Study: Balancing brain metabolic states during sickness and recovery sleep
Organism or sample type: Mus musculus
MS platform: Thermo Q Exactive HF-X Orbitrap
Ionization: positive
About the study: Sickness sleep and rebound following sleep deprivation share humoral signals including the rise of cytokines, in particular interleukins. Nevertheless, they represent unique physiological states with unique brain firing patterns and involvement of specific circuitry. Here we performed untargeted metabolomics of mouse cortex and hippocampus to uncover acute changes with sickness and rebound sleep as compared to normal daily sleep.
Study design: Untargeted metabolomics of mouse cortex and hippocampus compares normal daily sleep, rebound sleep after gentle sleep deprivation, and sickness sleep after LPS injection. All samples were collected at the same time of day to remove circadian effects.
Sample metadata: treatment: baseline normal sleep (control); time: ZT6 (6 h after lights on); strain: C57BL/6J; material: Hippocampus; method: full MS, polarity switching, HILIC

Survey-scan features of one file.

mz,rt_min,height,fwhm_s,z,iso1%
440.7849,16.31,6.0e5,11,-,-
251.0536,16.31,5.0e5,24,-,-
278.8289,16.31,4.6e5,12,-,-
98.9256,16.31,4.1e5,12,-,-
540.7410,16.31,4.1e5,9,-,-
776.6104,16.31,3.7e5,11,-,-
510.6626,16.31,3.6e5,12,-,-
614.6544,16.31,3.2e5,11,1,34
778.6095,16.31,2.7e5,11,-,-
414.7424,16.33,1.0e6,12,-,-
676.6546,16.33,6.9e5,12,1,26
552.6542,16.33,5.2e5,11,-,-
516.6967,16.33,3.3e5,11,-,-
554.6522,16.33,3.1e5,11,-,-
198.9224,16.35,4.8e5,19,-,-
252.0488,16.35,4.1e5,25,-,-
94.9313,16.35,4.0e5,10,-,-
152.1278,16.37,2.7e6,56,-,-
560.6274,16.38,2.6e5,15,-,-
590.7060,16.40,3.5e5,17,-,-
690.6616,16.40,3.3e5,12,-,-
428.7498,16.40,3.1e5,18,-,-
328.7937,16.42,2.1e6,19,-,-
366.7495,16.42,1.1e6,18,-,-
390.7939,16.42,8.5e5,18,-,-
490.7500,16.42,6.6e5,18,-,-
330.7918,16.42,5.8e5,20,-,-
422.7157,16.42,5.6e5,17,-,-
504.6613,16.42,4.5e5,16,-,-
368.7476,16.42,4.1e5,17,-,-
466.7057,16.42,2.9e5,14,-,-
628.6615,16.42,2.9e5,14,1,57
642.6691,16.46,4.3e5,9,-,-
542.7131,16.48,9.4e5,8,-,-
292.8361,16.48,8.5e5,21,-,-
350.7756,16.48,4.0e5,10,-,-
544.7112,16.48,3.4e5,10,-,-
756.6318,16.48,3.0e5,8,-,-
504.7572,16.50,1.3e6,8,-,-
312.8198,16.50,8.0e5,8,-,-
